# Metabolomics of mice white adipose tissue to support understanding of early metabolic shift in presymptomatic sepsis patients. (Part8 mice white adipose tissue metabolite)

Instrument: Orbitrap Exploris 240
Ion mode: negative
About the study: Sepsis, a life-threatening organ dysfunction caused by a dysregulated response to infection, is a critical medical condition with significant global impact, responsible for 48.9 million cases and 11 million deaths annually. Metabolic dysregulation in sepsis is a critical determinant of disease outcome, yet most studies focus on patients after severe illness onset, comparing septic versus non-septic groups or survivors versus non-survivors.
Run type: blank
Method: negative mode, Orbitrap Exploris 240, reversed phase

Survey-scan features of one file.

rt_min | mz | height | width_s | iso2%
10.39 | 238.858 | 3.3e4 | 20 | -
10.39 | 525.773 | 3.0e4 | 5 | -
10.41 | 860.677 | 4.0e4 | 7 | -
10.41 | 426.103 | 3.3e4 | 7 | -
10.41 | 579.812 | 3.3e4 | 7 | -
10.41 | 535.808 | 3.0e4 | 8 | -
10.42 | 230.905 | 3.4e4 | 7 | -
10.42 | 256.921 | 3.2e4 | 24 | -
10.43 | 624.754 | 5.2e4 | 97 | -
10.43 | 270.971 | 4.4e4 | 46 | -
10.43 | 224.909 | 4.3e4 | 41 | -
10.43 | 251.915 | 3.9e4 | 88 | -
10.43 | 530.792 | 2.9e4 | 7 | -
10.44 | 191.932 | 5.0e4 | 34 | -
10.44 | 394.818 | 3.2e4 | 16 | -
10.45 | 147.942 | 3.3e4 | 12 | -
10.45 | 306.908 | 2.9e4 | 9 | -
10.46 | 657.749 | 5.6e4 | 36 | -
10.46 | 514.894 | 4.7e4 | 231 | -
10.46 | 86.947 | 3.4e4 | 7 | -
10.46 | 403.849 | 3.0e4 | 7 | -
10.46 | 292.883 | 2.7e4 | 15 | -
10.46 | 594.838 | 2.7e4 | 9 | -
10.47 | 778.711 | 4.5e4 | 26 | -
10.47 | 321.872 | 2.9e4 | 7 | -
10.47 | 451.808 | 2.8e4 | 8 | -
10.47 | 214.926 | 2.7e4 | 4 | -
10.48 | 157.863 | 4.6e4 | 10 | -
10.48 | 672.780 | 4.4e4 | 14 | -
10.49 | 348.839 | 4.0e4 | 16 | -
10.50 | 89.941 | 3.8e4 | 28 | -
10.50 | 679.705 | 3.3e4 | 6 | -
10.50 | 305.910 | 3.1e4 | 9 | -
10.50 | 117.000 | 2.9e4 | 13 | -
10.50 | 204.974 | 2.9e4 | 14 | -
10.50 | 324.846 | 2.6e4 | 5 | -
10.51 | 309.857 | 4.6e4 | 43 | -
10.51 | 141.936 | 3.8e4 | 28 | -
10.51 | 324.908 | 3.4e4 | 9 | -
10.51 | 118.993 | 3.0e4 | 16 | -
10.51 | 557.813 | 2.8e4 | 10 | -
10.51 | 246.908 | 2.8e4 | 8 | -
10.51 | 235.827 | 2.7e4 | 5 | -
10.53 | 544.819 | 4.6e4 | 49 | -
10.53 | 690.750 | 4.0e4 | 5 | -
10.53 | 556.720 | 3.9e4 | 18 | -
10.53 | 517.779 | 3.5e4 | 20 | -
10.53 | 305.870 | 3.3e4 | 11 | -
10.53 | 206.855 | 3.0e4 | 5 | -
10.53 | 624.707 | 3.0e4 | 5 | -
10.53 | 582.881 | 3.0e4 | 11 | -
10.53 | 816.711 | 2.9e4 | 16 | -
10.54 | 248.922 | 4.4e4 | 29 | -
10.54 | 149.004 | 4.2e4 | 112 | -
10.54 | 293.178 | 3.6e4 | 5 | -
10.54 | 602.765 | 3.4e4 | 11 | -
10.54 | 285.853 | 3.3e4 | 24 | -
10.54 | 159.887 | 3.1e4 | 6 | -
10.55 | 541.824 | 4.4e4 | 27 | -
10.55 | 617.767 | 3.6e4 | 26 | -
10.55 | 214.880 | 3.4e4 | 16 | -
10.55 | 191.946 | 3.4e4 | 7 | -
10.55 | 125.870 | 2.9e4 | 7 | -
10.56 | 102.933 | 1.0e5 | 4 | -
10.56 | 184.890 | 3.5e4 | 11 | -
10.56 | 608.735 | 3.4e4 | 13 | -
10.56 | 660.824 | 3.4e4 | 7 | -
10.56 | 606.788 | 3.4e4 | 11 | -
10.56 | 355.849 | 3.3e4 | 18 | -
10.56 | 179.903 | 3.3e4 | 9 | -
10.56 | 231.924 | 3.1e4 | 4 | -
10.56 | 372.900 | 3.0e4 | 5 | -
10.56 | 127.867 | 3.0e4 | 10 | -
10.56 | 236.920 | 2.9e4 | 20 | -
10.57 | 598.854 | 3.3e4 | 14 | -
10.57 | 211.911 | 2.6e4 | 9 | -
10.58 | 672.780 | 4.2e4 | 29 | -
10.58 | 156.895 | 3.2e4 | 8 | -
10.58 | 191.936 | 2.7e4 | 5 | -
10.58 | 221.954 | 2.6e4 | 5 | -
10.59 | 284.878 | 4.3e4 | 7 | -
10.59 | 522.777 | 3.7e4 | 22 | -
10.59 | 482.811 | 3.3e4 | 18 | -
10.59 | 231.939 | 2.8e4 | 5 | -
10.60 | 464.164 | 6.2e4 | 36 | -
10.60 | 235.827 | 4.1e4 | 6 | -
10.60 | 660.710 | 3.4e4 | 5 | -
10.60 | 259.872 | 3.3e4 | 16 | -
10.61 | 166.994 | 3.4e4 | 24 | -
10.62 | 426.104 | 5.2e4 | 16 | -
10.62 | 187.889 | 4.3e4 | 68 | -
10.62 | 162.933 | 3.9e4 | 9 | -
10.62 | 463.890 | 3.7e4 | 14 | -
10.62 | 550.800 | 3.0e4 | 11 | -
10.64 | 511.827 | 5.4e4 | 18 | -
10.64 | 319.890 | 3.8e4 | 11 | -
10.64 | 147.939 | 3.6e4 | 55 | -
10.64 | 344.864 | 3.4e4 | 8 | -
10.64 | 539.826 | 3.2e4 | 20 | -
10.64 | 320.834 | 3.0e4 | 14 | -
10.65 | 480.811 | 4.2e4 | 41 | -
10.65 | 330.827 | 3.0e4 | 24 | -
10.66 | 418.845 | 3.4e4 | 4 | -
10.66 | 660.824 | 3.3e4 | 5 | -
10.67 | 219.950 | 9.8e4 | 9 | -
10.67 | 327.906 | 3.5e4 | 20 | -
10.67 | 602.765 | 3.3e4 | 16 | -
10.67 | 404.954 | 2.7e4 | 4 | -
10.67 | 428.100 | 2.6e4 | 8 | -
10.67 | 460.213 | 2.5e4 | 6 | -
10.68 | 201.867 | 4.3e4 | 12 | -
10.68 | 165.894 | 3.4e4 | 11 | -
10.68 | 766.695 | 3.3e4 | 9 | -
10.69 | 324.908 | 3.2e4 | 6 | -
10.70 | 216.870 | 4.2e4 | 26 | -
10.70 | 624.707 | 3.5e4 | 16 | -
10.70 | 142.929 | 3.3e4 | 7 | -
10.70 | 293.179 | 3.0e4 | 5 | -
10.71 | 178.904 | 3.3e4 | 13 | -
10.71 | 321.872 | 2.6e4 | 5 | -
10.72 | 102.934 | 8.9e4 | 13 | -
10.72 | 290.890 | 3.5e4 | 10 | -
10.72 | 206.855 | 3.3e4 | 5 | -
10.72 | 394.818 | 3.2e4 | 22 | -
10.73 | 276.896 | 4.3e4 | 18 | -
10.73 | 172.893 | 3.7e4 | 6 | -
10.73 | 343.893 | 3.5e4 | 21 | -
10.73 | 527.808 | 3.4e4 | 6 | -
10.73 | 100.953 | 3.2e4 | 5 | -
10.73 | 407.879 | 3.2e4 | 9 | -
10.73 | 439.837 | 3.0e4 | 5 | -
10.73 | 530.792 | 2.8e4 | 6 | -
10.73 | 674.775 | 2.5e4 | 8 | -
10.75 | 216.883 | 5.7e4 | 174 | -
10.75 | 333.865 | 2.7e4 | 3 | -
10.76 | 182.902 | 4.3e4 | 99 | -
10.76 | 591.762 | 3.3e4 | 7 | -
10.76 | 157.863 | 3.3e4 | 10 | -
10.76 | 141.868 | 3.3e4 | 8 | -
10.76 | 188.888 | 3.1e4 | 14 | -
10.76 | 262.858 | 3.1e4 | 20 | -
10.77 | 288.936 | 4.1e4 | 25 | -
10.77 | 187.889 | 3.7e4 | 22 | -
10.77 | 177.952 | 3.2e4 | 16 | -
10.77 | 678.796 | 3.1e4 | 6 | -
10.77 | 679.705 | 2.8e4 | 13 | -
10.78 | 519.778 | 4.3e4 | 36 | -
10.78 | 403.849 | 4.2e4 | 12 | -
10.78 | 154.974 | 3.6e4 | 7 | -
10.78 | 130.984 | 3.2e4 | 13 | -
10.78 | 414.851 | 3.0e4 | 13 | -
10.78 | 148.939 | 3.0e4 | 5 | -
10.79 | 159.008 | 3.6e4 | 12 | -
10.79 | 306.924 | 3.2e4 | 10 | -
10.79 | 532.810 | 3.0e4 | 5 | -
10.79 | 217.859 | 2.9e4 | 20 | -
10.80 | 204.974 | 3.4e4 | 17 | -
10.80 | 404.954 | 3.3e4 | 3 | -
10.80 | 483.792 | 2.9e4 | 5 | -
10.81 | 654.806 | 5.0e4 | 91 | -
10.81 | 162.934 | 4.6e4 | 17 | -
10.81 | 790.696 | 4.1e4 | 28 | -
10.81 | 598.780 | 3.2e4 | 6 | -
10.81 | 244.884 | 3.1e4 | 7 | -
10.81 | 191.937 | 2.9e4 | 4 | -
10.82 | 173.876 | 3.7e4 | 23 | -
10.82 | 330.899 | 3.5e4 | 25 | -
10.82 | 118.993 | 3.4e4 | 14 | -
10.83 | 321.211 | 9.1e4 | 5 | -
10.83 | 260.902 | 3.8e4 | 21 | -
10.83 | 417.850 | 3.5e4 | 18 | -
10.83 | 126.905 | 2.7e4 | 9 | -
10.83 | 209.929 | 2.7e4 | 13 | -
10.84 | 102.934 | 7.5e4 | 7 | -
10.84 | 384.874 | 4.8e4 | 44 | -
10.84 | 165.894 | 4.2e4 | 4 | -
10.84 | 171.947 | 4.2e4 | 51 | -
10.84 | 398.887 | 4.0e4 | 23 | -
10.84 | 344.864 | 3.5e4 | 8 | -
10.84 | 141.936 | 3.3e4 | 3 | -
10.85 | 210.867 | 6.2e4 | 60 | -
10.85 | 176.949 | 4.0e4 | 116 | -
10.85 | 530.792 | 3.0e4 | 5 | -
10.85 | 766.694 | 2.9e4 | 5 | -
10.87 | 557.337 | 6.4e4 | 5 | -
10.87 | 204.018 | 5.1e4 | 32 | -
10.87 | 288.937 | 4.2e4 | 16 | -
10.87 | 209.919 | 4.2e4 | 7 | -
10.87 | 594.838 | 3.9e4 | 13 | -
10.87 | 860.677 | 2.9e4 | 4 | -
10.88 | 302.874 | 3.8e4 | 13 | -
10.88 | 117.000 | 3.3e4 | 16 | -
10.88 | 100.953 | 2.9e4 | 5 | -
10.88 | 748.724 | 2.8e4 | 8 | -
10.89 | 147.935 | 3.4e4 | 20 | -
10.89 | 582.881 | 2.7e4 | 5 | -
10.89 | 437.814 | 2.6e4 | 14 | -
10.90 | 136.906 | 3.8e4 | 63 | -
10.90 | 678.796 | 3.2e4 | 5 | -
10.90 | 328.890 | 2.9e4 | 7 | -
10.91 | 102.934 | 7.9e4 | 3 | -
10.91 | 285.853 | 3.5e4 | 11 | -
10.91 | 385.164 | 2.8e4 | 5 | -
10.91 | 408.843 | 2.8e4 | 6 | -
10.92 | 184.890 | 4.1e4 | 24 | -
10.92 | 276.896 | 3.7e4 | 5 | -
10.92 | 489.826 | 3.7e4 | 7 | -
10.93 | 393.894 | 5.4e4 | 173 | -
10.93 | 319.890 | 4.0e4 | 23 | -
10.93 | 131.944 | 3.8e4 | 39 | -
10.93 | 324.908 | 3.8e4 | 11 | -
10.93 | 511.818 | 3.4e4 | 7 | -
10.93 | 348.839 | 3.4e4 | 7 | -
10.93 | 538.801 | 3.4e4 | 23 | -
10.94 | 147.947 | 6.1e4 | 5 | -
10.94 | 312.837 | 6.1e4 | 10 | -
10.94 | 259.872 | 4.0e4 | 11 | -
10.94 | 218.868 | 3.9e4 | 14 | -
10.94 | 488.778 | 3.7e4 | 12 | -
10.94 | 355.850 | 3.7e4 | 13 | -
10.94 | 583.810 | 2.9e4 | 9 | -
10.94 | 342.825 | 2.8e4 | 6 | -
10.94 | 210.916 | 2.7e4 | 5 | -
10.94 | 187.935 | 2.6e4 | 5 | -
10.95 | 496.790 | 4.1e4 | 38 | -
10.95 | 178.904 | 3.4e4 | 13 | -
10.95 | 148.939 | 3.1e4 | 5 | -
10.95 | 667.704 | 3.1e4 | 6 | -
10.96 | 159.887 | 3.7e4 | 21 | -
10.96 | 624.706 | 3.0e4 | 4 | -
10.96 | 550.799 | 2.8e4 | 6 | -
10.98 | 102.934 | 8.8e4 | 4 | -
10.98 | 497.850 | 5.1e4 | 138 | -
10.98 | 89.941 | 4.8e4 | 7 | -
10.98 | 327.831 | 4.6e4 | 28 | -
10.98 | 308.864 | 4.4e4 | 46 | -
10.98 | 418.846 | 3.7e4 | 3 | -
10.98 | 236.920 | 2.7e4 | 10 | -
10.98 | 749.689 | 2.5e4 | 6 | -
10.99 | 227.901 | 4.6e4 | 183 | -
10.99 | 294.880 | 4.1e4 | 83 | -
10.99 | 147.935 | 3.6e4 | 16 | -
10.99 | 330.827 | 3.3e4 | 8 | -
10.99 | 602.766 | 2.8e4 | 5 | -
10.99 | 244.884 | 2.8e4 | 5 | -
10.99 | 388.890 | 2.8e4 | 11 | -
10.99 | 262.859 | 2.6e4 | 6 | -
10.99 | 483.792 | 2.6e4 | 13 | -
11.00 | 325.907 | 4.2e4 | 51 | -
11.00 | 673.742 | 4.1e4 | 25 | -
11.00 | 544.819 | 3.8e4 | 13 | -
11.00 | 206.855 | 3.0e4 | 9 | -
11.00 | 606.788 | 2.9e4 | 9 | -
11.00 | 191.946 | 2.7e4 | 20 | -
11.01 | 235.827 | 4.4e4 | 7 | -
11.01 | 165.895 | 4.3e4 | 7 | -
11.01 | 230.905 | 3.2e4 | 15 | -
11.01 | 201.867 | 3.0e4 | 7 | -
11.01 | 630.765 | 2.9e4 | 8 | -
11.01 | 422.153 | 2.9e4 | 7 | -
11.02 | 102.933 | 8.3e4 | 5 | -
11.02 | 507.876 | 4.4e4 | 23 | -
11.02 | 337.876 | 3.7e4 | 15 | -
11.02 | 860.678 | 3.1e4 | 7 | -
11.02 | 293.179 | 3.1e4 | 12 | -
11.02 | 204.974 | 3.0e4 | 7 | -
11.03 | 193.997 | 4.1e4 | 26 | -
11.03 | 270.971 | 3.9e4 | 16 | -
11.03 | 535.807 | 3.5e4 | 15 | -
11.03 | 674.775 | 3.0e4 | 4 | -
11.04 | 530.791 | 3.5e4 | 14 | -
11.04 | 156.895 | 2.9e4 | 5 | -
11.05 | 271.228 | 4.8e4 | 3 | -
11.05 | 199.887 | 4.2e4 | 15 | -
11.05 | 778.711 | 3.8e4 | 17 | -
11.05 | 202.929 | 3.6e4 | 20 | -
11.05 | 645.389 | 3.2e4 | 3 | -
11.05 | 102.957 | 2.8e4 | 5 | -
11.06 | 128.871 | 4.1e4 | 28 | -
11.06 | 118.993 | 4.1e4 | 10 | -
11.06 | 101.981 | 4.1e4 | 57 | -
11.06 | 223.951 | 4.1e4 | 84 | -
11.06 | 756.741 | 3.7e4 | 4 | -
11.06 | 221.842 | 3.6e4 | 8 | -
11.06 | 320.834 | 3.5e4 | 4 | -
11.06 | 678.796 | 3.3e4 | 6 | -
11.06 | 209.929 | 3.0e4 | 22 | -
11.07 | 318.798 | 4.4e4 | 47 | -
11.07 | 260.902 | 3.5e4 | 24 | -
11.07 | 176.949 | 3.1e4 | 12 | -
11.07 | 147.939 | 2.8e4 | 3 | -
11.09 | 224.909 | 4.3e4 | 34 | -
11.09 | 407.879 | 4.3e4 | 21 | -
11.09 | 384.935 | 4.3e4 | 29 | -
11.09 | 166.994 | 3.6e4 | 24 | -
11.09 | 557.813 | 3.1e4 | 11 | -
11.09 | 350.857 | 2.9e4 | 7 | -
11.09 | 477.778 | 2.7e4 | 5 | -
11.10 | 244.884 | 4.1e4 | 23 | -
11.10 | 305.870 | 3.9e4 | 26 | -
11.10 | 372.901 | 3.5e4 | 8 | -
11.10 | 355.850 | 3.2e4 | 8 | -
11.11 | 83.931 | 5.3e4 | 53 | -
11.11 | 199.851 | 4.6e4 | 15 | -
11.11 | 114.949 | 4.3e4 | 21 | -
11.11 | 131.944 | 3.8e4 | 5 | -
11.11 | 417.849 | 3.8e4 | 16 | -
11.11 | 174.952 | 3.5e4 | 7 | -
11.11 | 173.876 | 3.4e4 | 8 | -
11.11 | 343.893 | 2.9e4 | 3 | -
11.11 | 330.886 | 2.7e4 | 7 | -
11.12 | 238.859 | 3.7e4 | 29 | -
11.13 | 146.884 | 4.0e4 | 43 | -
11.13 | 147.942 | 3.6e4 | 27 | -
11.13 | 177.952 | 3.0e4 | 17 | -
11.14 | 149.004 | 4.1e4 | 28 | -
11.14 | 394.818 | 3.4e4 | 9 | -
11.15 | 690.749 | 4.8e4 | 7 | -
11.15 | 365.884 | 3.8e4 | 34 | -
11.15 | 330.827 | 3.7e4 | 11 | -
11.15 | 187.889 | 3.5e4 | 22 | -
11.15 | 236.920 | 3.1e4 | 31 | -
11.15 | 119.033 | 3.0e4 | 7 | -
11.15 | 306.908 | 2.8e4 | 8 | -
11.16 | 228.897 | 4.5e4 | 68 | -
11.16 | 182.902 | 3.9e4 | 11 | -
11.16 | 162.933 | 3.7e4 | 8 | -
11.16 | 598.855 | 3.6e4 | 20 | -
11.16 | 324.908 | 3.4e4 | 18 | -
11.16 | 184.890 | 3.4e4 | 12 | -
11.16 | 474.781 | 3.4e4 | 22 | -
11.16 | 203.074 | 3.3e4 | 16 | -
11.16 | 452.923 | 3.2e4 | 7 | -
11.16 | 539.825 | 3.2e4 | 9 | -
11.16 | 189.940 | 2.6e4 | 11 | -
11.16 | 602.765 | 2.6e4 | 6 | -
11.17 | 462.878 | 8.3e4 | 16 | -
11.17 | 208.977 | 3.9e4 | 8 | -
11.17 | 256.868 | 3.8e4 | 36 | -
11.17 | 450.842 | 3.7e4 | 10 | -
11.17 | 262.859 | 3.2e4 | 6 | -
11.17 | 522.776 | 3.0e4 | 24 | -
11.17 | 405.849 | 3.0e4 | 5 | -
11.17 | 178.949 | 2.8e4 | 3 | -
11.17 | 231.924 | 2.6e4 | 3 | -
11.18 | 246.908 | 3.8e4 | 8 | -
11.18 | 86.947 | 2.7e4 | 7 | -
11.18 | 204.897 | 2.5e4 | 11 | -
11.19 | 404.954 | 3.4e4 | 10 | -
11.19 | 172.893 | 3.2e4 | 7 | -
11.21 | 236.879 | 3.1e4 | 4 | -
11.21 | 225.905 | 2.8e4 | 6 | -
11.21 | 166.921 | 2.5e4 | 7 | -
11.22 | 748.725 | 4.2e4 | 5 | -
11.22 | 342.824 | 3.0e4 | 12 | -
11.22 | 562.777 | 2.5e4 | 9 | -
11.23 | 305.870 | 3.7e4 | 5 | -
11.23 | 319.890 | 3.6e4 | 18 | -
11.23 | 276.896 | 3.1e4 | 5 | -
11.23 | 177.952 | 2.5e4 | 5 | -
11.24 | 186.934 | 4.3e4 | 119 | -
11.24 | 672.780 | 4.3e4 | 47 | -
11.24 | 778.711 | 3.9e4 | 14 | -
11.24 | 328.891 | 3.8e4 | 32 | -
11.24 | 355.849 | 3.1e4 | 11 | -
11.24 | 127.867 | 2.8e4 | 10 | -
11.25 | 102.934 | 9.9e4 | 12 | -
11.25 | 285.853 | 4.2e4 | 27 | -
11.25 | 744.784 | 3.6e4 | 5 | -
11.25 | 130.984 | 3.6e4 | 10 | -
11.25 | 302.874 | 3.5e4 | 28 | -
11.25 | 756.739 | 3.4e4 | 4 | -
11.25 | 324.846 | 3.0e4 | 14 | -
11.25 | 220.945 | 2.9e4 | 6 | -
11.25 | 602.765 | 2.7e4 | 5 | -
11.25 | 466.796 | 2.5e4 | 11 | -
11.26 | 318.798 | 4.4e4 | 6 | -
11.26 | 182.902 | 4.1e4 | 30 | -
11.26 | 308.864 | 3.5e4 | 10 | -
11.26 | 333.864 | 3.4e4 | 6 | -
11.26 | 118.993 | 3.2e4 | 3 | -
11.26 | 142.929 | 3.0e4 | 12 | -
11.26 | 426.103 | 2.8e4 | 7 | -
11.27 | 248.922 | 4.6e4 | 37 | -
11.27 | 463.890 | 4.3e4 | 27 | -
11.27 | 518.831 | 4.3e4 | 32 | -
11.27 | 417.849 | 3.7e4 | 28 | -
11.27 | 327.906 | 3.2e4 | 11 | -
11.27 | 594.838 | 3.1e4 | 15 | -
11.27 | 137.896 | 3.0e4 | 12 | -
11.27 | 206.855 | 2.9e4 | 8 | -
11.27 | 170.833 | 2.6e4 | 8 | -
11.27 | 343.893 | 2.6e4 | 5 | -
11.28 | 117.000 | 3.6e4 | 4 | -
11.28 | 300.953 | 3.1e4 | 5 | -
11.29 | 102.934 | 8.1e4 | 14 | -
11.29 | 673.742 | 5.5e4 | 62 | -
11.29 | 550.799 | 3.9e4 | 4 | -
11.29 | 576.862 | 3.9e4 | 34 | -
11.29 | 497.850 | 3.6e4 | 6 | -
